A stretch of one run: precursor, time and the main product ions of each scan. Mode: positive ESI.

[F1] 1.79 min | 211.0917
- (168.070,99)
- (169.075,13)
- (182.086,5)
- (183.092,47)
- (184.094,6)
- (196.064,61)
- (197.068,9)
- (211.089,100)

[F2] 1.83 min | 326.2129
- (70.064,10)
- (87.106,7)
- (101.030,6)
- (116.072,11)
- (128.050,8)
- (141.112,9)
- (172.035,7)
- (183.084,6)
- (183.147,15)
- (191.043,6)
- (213.124,100)
- (215.149,17)
- (227.100,8)
- (297.026,7)

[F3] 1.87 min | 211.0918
- (118.034,5)
- (141.061,7)
- (167.056,5)
- (168.070,100)
- (169.070,7)
- (181.076,8)
- (182.088,11)
- (183.092,56)
- (184.092,6)
- (196.069,29)
- (197.066,19)

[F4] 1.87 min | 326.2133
- (71.071,6)
- (86.096,12)
- (116.073,16)
- (131.090,6)
- (146.044,6)
- (148.972,6)
- (166.060,7)
- (184.146,6)
- (190.030,6)
- (192.039,6)
- (207.120,6)
- (211.148,11)
- (213.126,100)
- (293.085,7)

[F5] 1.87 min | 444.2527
- (86.097,14)
- (147.076,29)
- (169.135,38)
- (170.140,12)
- (173.129,32)
- (197.135,20)
- (213.083,39)
- (227.108,34)
- (228.102,18)
- (230.115,100)
- (231.109,16)
- (233.075,13)
- (244.130,90)
- (245.130,14)

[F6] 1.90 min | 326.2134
- (87.112,7)
- (103.051,6)
- (116.075,27)
- (124.014,6)
- (176.089,7)
- (183.150,9)
- (184.138,8)
- (190.037,9)
- (197.132,10)
- (204.115,9)
- (213.122,100)
- (214.128,12)
- (229.170,6)
- (230.146,7)

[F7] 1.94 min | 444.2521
- (86.099,4)
- (102.057,7)
- (116.061,4)
- (147.076,29)
- (173.132,21)
- (213.107,8)
- (215.084,4)
- (227.099,11)
- (241.123,5)
- (244.131,100)
- (245.129,10)
- (251.142,4)

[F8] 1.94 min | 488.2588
- (70.067,12)
- (84.046,10)
- (129.071,10)
- (147.076,16)
- (171.072,17)
- (182.046,29)
- (217.138,24)
- (218.140,12)
- (229.156,100)
- (244.126,38)
- (245.125,13)
- (246.049,17)
- (341.183,56)
- (342.181,12)

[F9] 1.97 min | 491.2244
- (147.077,18)
- (154.052,18)
- (166.067,17)
- (171.081,15)
- (182.048,36)
- (215.142,16)
- (217.138,38)
- (229.154,100)
- (244.129,72)
- (245.129,42)
- (246.047,22)
- (341.179,39)
- (342.184,15)
- (409.210,18)

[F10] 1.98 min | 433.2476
- (128.006,8)
- (138.054,14)
- (214.065,8)
- (229.154,9)
- (235.113,18)
- (237.125,10)
- (239.142,12)
- (247.117,13)
- (334.165,9)
- (336.192,53)
- (344.683,11)
- (367.094,8)
- (405.248,8)
- (433.242,100)

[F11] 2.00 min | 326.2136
- (60.888,5)
- (70.067,17)
- (80.051,4)
- (86.097,10)
- (116.068,7)
- (146.020,8)
- (167.060,5)
- (172.050,7)
- (183.149,13)
- (190.040,12)
- (211.148,7)
- (213.126,100)
- (239.088,5)
- (255.087,5)

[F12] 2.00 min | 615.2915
- (129.098,15)
- (181.094,10)
- (212.100,10)
- (222.126,12)
- (229.161,11)
- (247.114,100)
- (248.112,15)
- (258.115,9)
- (286.150,10)
- (351.159,23)
- (369.180,12)
- (370.169,11)
- (386.154,11)
- (615.286,13)

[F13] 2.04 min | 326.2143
- (70.067,5)
- (72.083,8)
- (86.097,13)
- (116.072,14)
- (183.150,14)
- (185.170,8)
- (213.124,100)
- (214.125,13)
- (229.154,8)

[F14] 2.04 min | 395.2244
- (70.064,11)
- (110.073,36)
- (155.095,78)
- (211.143,14)
- (217.120,26)
- (221.106,11)
- (248.114,10)
- (249.101,28)
- (266.129,100)
- (267.128,21)
- (276.171,11)
- (314.173,11)
- (345.171,15)
- (363.179,13)

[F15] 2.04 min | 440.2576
- (167.084,12)
- (183.151,17)
- (184.112,17)
- (195.078,13)
- (196.066,11)
- (212.105,100)
- (213.093,13)
- (227.102,9)
- (229.158,18)
- (230.124,7)
- (286.171,8)
- (309.148,8)
- (310.135,12)
- (326.206,8)

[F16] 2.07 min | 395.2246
- (110.073,47)
- (155.094,100)
- (217.121,36)
- (221.102,16)
- (238.131,16)
- (249.099,16)
- (266.126,94)
- (300.141,13)
- (314.165,17)
- (321.205,13)
- (328.139,12)
- (339.205,20)
- (345.166,18)
- (363.173,11)

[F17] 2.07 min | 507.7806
- (155.093,31)
- (217.120,100)
- (218.124,29)
- (235.122,24)
- (266.126,58)
- (272.137,19)
- (314.171,56)
- (345.166,50)
- (362.199,22)
- (363.178,22)
- (446.219,36)
- (473.228,22)
- (474.214,60)
- (491.233,26)

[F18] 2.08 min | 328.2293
- (70.067,100)
- (86.098,41)
- (101.068,12)
- (114.092,12)
- (116.073,32)
- (146.030,15)
- (183.147,65)
- (185.167,23)
- (208.107,18)
- (209.099,17)
- (213.125,40)
- (215.136,27)
- (229.152,22)
- (276.182,13)

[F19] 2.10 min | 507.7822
- (70.067,15)
- (110.073,18)
- (155.092,26)
- (217.121,100)
- (235.122,25)
- (237.118,24)
- (266.128,38)
- (314.171,81)
- (315.177,16)
- (345.170,21)
- (346.157,19)
- (363.180,43)
- (473.227,16)
- (474.215,37)

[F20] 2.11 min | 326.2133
- (70.066,36)
- (86.099,25)
- (116.073,16)
- (181.100,15)
- (183.152,100)
- (184.150,19)
- (185.160,26)
- (208.106,25)
- (209.095,27)
- (213.120,31)
- (215.138,33)
- (229.158,52)
- (276.165,17)
- (322.178,42)

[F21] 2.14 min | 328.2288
- (70.067,64)
- (72.082,14)
- (116.076,12)
- (169.132,22)
- (172.044,15)
- (183.147,28)
- (185.166,18)
- (208.101,19)
- (213.120,37)
- (215.139,39)
- (229.157,100)
- (230.159,17)
- (276.171,17)
- (322.178,11)

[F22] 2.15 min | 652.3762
- (183.153,7)
- (208.111,29)
- (209.102,7)
- (211.143,7)
- (217.122,23)
- (226.121,12)
- (276.174,12)
- (314.174,100)
- (315.174,18)
- (321.198,7)
- (322.180,10)
- (339.202,17)
- (436.247,7)
- (634.357,18)

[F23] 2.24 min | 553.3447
- (147.078,14)
- (183.151,13)
- (211.146,19)
- (227.103,7)
- (244.132,100)
- (245.129,9)

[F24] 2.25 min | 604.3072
- (136.079,47)
- (169.134,46)
- (197.129,58)
- (227.105,73)
- (233.129,69)
- (244.130,19)
- (245.111,23)
- (261.124,100)
- (326.172,89)
- (327.172,20)
- (360.193,54)
- (461.241,19)
- (489.237,49)
- (604.299,22)

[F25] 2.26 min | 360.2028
- (70.064,10)
- (104.054,9)
- (116.068,7)
- (120.078,24)
- (173.082,6)
- (181.097,10)
- (183.150,7)
- (201.107,5)
- (217.138,14)
- (229.158,100)
- (230.157,10)
- (233.143,6)
- (247.124,5)
- (263.142,16)

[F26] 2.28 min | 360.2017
- (70.067,12)
- (104.058,10)
- (120.081,4)
- (181.103,5)
- (183.151,5)
- (201.107,5)
- (217.138,6)
- (229.156,100)
- (230.159,15)
- (263.139,4)

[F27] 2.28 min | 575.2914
- (120.083,16)
- (198.121,11)
- (216.099,14)
- (217.134,84)
- (218.138,14)
- (226.122,31)
- (234.111,16)
- (245.127,58)
- (314.131,17)
- (331.163,58)
- (332.165,16)
- (428.212,100)
- (429.220,22)
- (575.294,12)

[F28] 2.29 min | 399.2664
- (70.067,26)
- (72.088,6)
- (127.128,6)
- (143.113,10)
- (155.091,7)
- (182.050,6)
- (183.147,13)
- (195.090,5)
- (211.138,6)
- (229.157,100)
- (230.156,21)
- (255.188,6)
- (287.092,5)
- (331.696,5)

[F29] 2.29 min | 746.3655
- (147.113,21)
- (195.076,14)
- (217.135,53)
- (218.144,13)
- (226.154,21)
- (244.165,100)
- (245.165,21)
- (259.075,20)
- (356.130,14)
- (411.197,15)
- (488.287,16)
- (682.355,43)
- (683.361,21)
- (746.357,50)

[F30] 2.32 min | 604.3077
- (136.079,27)
- (169.136,94)
- (197.133,31)
- (227.106,48)
- (233.130,26)
- (245.125,20)
- (261.127,100)
- (326.168,77)
- (360.193,24)
- (361.195,17)
- (441.236,18)
- (461.244,23)
- (489.232,37)
- (604.303,21)

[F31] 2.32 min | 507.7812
- (181.100,19)
- (183.149,19)
- (208.104,25)
- (217.120,100)
- (218.123,36)
- (235.122,23)
- (237.116,18)
- (266.126,38)
- (272.139,24)
- (314.170,40)
- (328.179,18)
- (363.170,49)
- (473.231,18)
- (474.222,20)

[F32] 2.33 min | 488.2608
- (70.067,11)
- (120.083,33)
- (130.048,12)
- (147.081,26)
- (195.110,12)
- (211.146,11)
- (217.134,90)
- (218.142,17)
- (233.131,16)
- (244.133,100)
- (245.128,28)
- (279.140,15)
- (341.183,94)
- (342.185,16)

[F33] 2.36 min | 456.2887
- (70.067,13)
- (115.087,13)
- (169.137,21)
- (197.131,47)
- (198.127,45)
- (226.123,98)
- (227.118,14)
- (242.151,39)
- (243.136,37)
- (245.129,17)
- (260.164,41)
- (340.186,45)
- (357.215,100)
- (358.222,23)

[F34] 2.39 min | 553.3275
- (70.068,23)
- (183.149,23)
- (211.142,23)
- (212.106,29)
- (229.155,100)
- (230.122,16)
- (239.141,14)
- (244.133,33)
- (245.118,22)
- (308.158,19)
- (325.185,30)
- (343.200,25)
- (392.115,12)
- (440.252,26)

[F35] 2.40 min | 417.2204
- (70.070,16)
- (120.078,11)
- (127.088,60)
- (145.053,17)
- (155.083,100)
- (185.074,10)
- (202.107,34)
- (229.112,10)
- (247.158,12)
- (253.146,10)
- (266.117,10)
- (285.076,10)
- (323.167,11)
- (392.246,10)

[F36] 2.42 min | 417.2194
- (70.069,8)
- (116.074,21)
- (120.081,17)
- (121.086,6)
- (127.088,66)
- (128.091,8)
- (155.085,100)
- (156.085,10)
- (245.128,7)
- (263.145,9)
- (264.134,6)
- (274.157,7)
- (302.160,6)

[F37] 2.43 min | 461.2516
- (70.066,19)
- (101.071,8)
- (112.080,10)
- (157.098,24)
- (169.135,18)
- (195.118,17)
- (197.131,22)
- (205.100,24)
- (229.157,100)
- (230.160,16)
- (263.140,50)
- (264.140,12)
- (360.192,32)
- (362.194,8)

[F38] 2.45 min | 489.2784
- (70.065,18)
- (116.072,27)
- (136.077,55)
- (183.151,82)
- (211.145,83)
- (212.148,14)
- (233.130,100)
- (234.134,17)
- (245.132,17)
- (261.126,84)
- (262.126,18)
- (263.140,30)
- (279.138,37)
- (376.187,12)

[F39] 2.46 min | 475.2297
- (98.060,7)
- (141.142,5)
- (171.075,43)
- (194.041,7)
- (215.140,8)
- (219.080,22)
- (229.155,100)
- (230.159,19)
- (239.147,5)
- (302.189,8)
- (350.769,8)
- (370.350,6)
- (452.229,6)
- (462.041,5)

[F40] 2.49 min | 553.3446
- (183.149,12)
- (184.112,11)
- (195.081,9)
- (211.145,15)
- (212.106,49)
- (229.157,100)
- (230.160,10)
- (309.148,18)
- (325.188,18)
- (326.181,10)
- (343.196,12)
- (440.251,16)
- (441.253,9)
- (553.337,7)

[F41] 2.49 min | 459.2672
- (70.067,8)
- (98.056,4)
- (126.059,10)
- (157.095,4)
- (167.119,4)
- (169.135,41)
- (170.138,5)
- (195.117,10)
- (197.128,23)
- (229.157,10)
- (263.142,100)
- (264.141,14)
- (360.195,56)
- (361.195,20)

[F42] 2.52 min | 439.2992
- (70.066,11)
- (86.097,12)
- (98.061,6)
- (183.151,47)
- (184.153,5)
- (211.144,35)
- (229.157,100)
- (230.159,10)
- (326.210,73)
- (327.211,16)

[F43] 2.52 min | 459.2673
- (70.065,9)
- (98.060,7)
- (169.134,34)
- (170.140,7)
- (195.114,7)
- (197.131,16)
- (205.097,4)
- (229.157,9)
- (263.142,100)
- (264.141,11)
- (360.193,57)
- (361.198,23)

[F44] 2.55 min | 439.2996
- (70.067,17)
- (86.098,14)
- (98.062,7)
- (183.151,57)
- (184.152,8)
- (211.145,40)
- (213.135,4)
- (229.156,100)
- (230.159,12)
- (326.211,54)
- (327.213,8)

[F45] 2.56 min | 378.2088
- (86.099,41)
- (157.062,66)
- (167.084,54)
- (175.075,29)
- (178.056,18)
- (183.151,18)
- (184.110,40)
- (195.078,21)
- (201.122,23)
- (203.066,30)
- (212.104,100)
- (229.155,84)
- (230.153,17)
- (316.153,26)

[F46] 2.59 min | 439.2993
- (70.066,20)
- (86.098,15)
- (98.061,13)
- (116.072,9)
- (183.151,100)
- (184.154,16)
- (195.114,5)
- (211.146,99)
- (212.147,12)
- (229.156,64)
- (230.158,9)
- (326.212,49)
- (327.215,7)

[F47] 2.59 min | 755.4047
- (212.104,100)
- (213.100,14)
- (229.156,53)
- (230.156,9)
- (292.125,9)
- (300.123,14)
- (309.143,25)
- (310.152,9)
- (316.152,10)
- (325.190,12)
- (343.199,14)
- (440.252,58)
- (441.244,9)
- (527.251,17)

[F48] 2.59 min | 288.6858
- (70.070,9)
- (110.072,100)
- (111.076,15)
- (116.073,27)
- (153.053,6)
- (178.136,66)
- (179.134,7)
- (189.065,7)
- (203.112,7)
- (223.156,70)
- (224.163,7)
- (233.133,6)
- (251.151,15)
- (252.163,6)

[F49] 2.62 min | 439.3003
- (70.067,8)
- (86.097,10)
- (116.073,11)
- (183.152,84)
- (184.153,8)
- (211.147,100)
- (212.148,9)
- (229.156,20)
- (324.229,8)
- (326.210,10)

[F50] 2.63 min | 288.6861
- (70.068,18)
- (71.070,9)
- (95.061,8)
- (110.073,100)
- (115.979,6)
- (116.072,16)
- (178.136,62)
- (179.138,9)
- (181.112,6)
- (183.161,7)
- (206.133,9)
- (223.156,60)
- (224.161,6)
- (251.155,12)

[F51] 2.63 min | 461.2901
- (70.067,5)
- (72.082,8)
- (126.052,6)
- (168.128,5)
- (169.133,25)
- (195.119,8)
- (197.130,14)
- (263.141,100)
- (264.138,12)
- (318.223,10)
- (360.194,57)
- (361.199,18)
- (364.225,22)
- (365.216,7)

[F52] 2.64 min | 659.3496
- (70.062,16)
- (120.082,18)
- (141.100,19)
- (169.096,27)
- (170.101,21)
- (199.107,29)
- (227.106,59)
- (229.123,47)
- (244.129,14)
- (245.124,21)
- (298.152,19)
- (344.184,100)
- (345.179,23)
- (491.261,30)

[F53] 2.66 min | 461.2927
- (70.067,11)
- (169.137,20)
- (195.115,9)
- (197.133,10)
- (212.094,5)
- (217.132,10)
- (223.150,9)
- (252.164,5)
- (263.140,100)
- (264.144,30)
- (286.218,6)
- (304.121,6)
- (360.194,76)
- (361.199,11)

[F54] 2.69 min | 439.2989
- (70.066,13)
- (86.095,8)
- (116.075,14)
- (183.151,78)
- (184.152,15)
- (211.146,100)
- (212.148,12)
- (229.156,55)
- (230.158,6)
- (255.166,4)
- (324.229,6)
- (326.210,29)
- (327.211,5)

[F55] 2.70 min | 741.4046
- (155.084,19)
- (217.139,15)
- (230.115,100)
- (245.131,24)
- (302.147,16)
- (337.227,62)
- (365.222,67)
- (399.199,14)
- (484.296,44)
- (485.289,15)
- (512.289,80)
- (513.287,19)
- (594.324,15)
- (741.395,37)

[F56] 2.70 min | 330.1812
- (70.067,17)
- (84.046,16)
- (118.087,22)
- (120.081,22)
- (141.102,20)
- (152.101,19)
- (169.100,100)
- (199.113,13)
- (217.138,64)
- (218.141,16)
- (245.134,18)
- (270.157,59)
- (298.156,68)
- (316.171,13)

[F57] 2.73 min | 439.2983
- (70.067,18)
- (86.096,28)
- (116.073,39)
- (120.085,13)
- (168.095,9)
- (183.150,90)
- (184.157,16)
- (211.144,92)
- (212.150,13)
- (226.161,9)
- (229.157,100)
- (230.162,8)
- (326.209,53)
- (345.666,9)

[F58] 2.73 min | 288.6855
- (70.070,29)
- (96.057,10)
- (110.074,100)
- (112.072,12)
- (114.038,13)
- (116.068,13)
- (161.104,11)
- (178.135,66)
- (206.134,11)
- (223.158,67)
- (224.157,24)
- (234.137,12)
- (251.153,47)
- (252.153,16)

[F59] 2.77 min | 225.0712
- (152.052,5)
- (153.047,5)
- (171.058,9)
- (178.049,4)
- (179.061,100)
- (180.066,12)
- (197.065,6)
- (207.057,15)
- (208.066,7)
- (209.068,6)

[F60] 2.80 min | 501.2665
- (155.085,50)
- (184.152,13)
- (213.088,27)
- (229.103,12)
- (230.112,100)
- (231.123,12)
- (233.131,18)
- (240.155,12)
- (251.152,15)
- (261.123,18)
- (301.198,13)
- (302.148,15)
- (318.153,15)
- (337.220,43)

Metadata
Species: Pseudomonas aeruginosa
Instrument: microTOF LC
Strain: PA14
Genotype: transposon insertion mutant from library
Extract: ethyl acetate/methanol
Title: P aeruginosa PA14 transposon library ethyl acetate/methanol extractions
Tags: proteomics
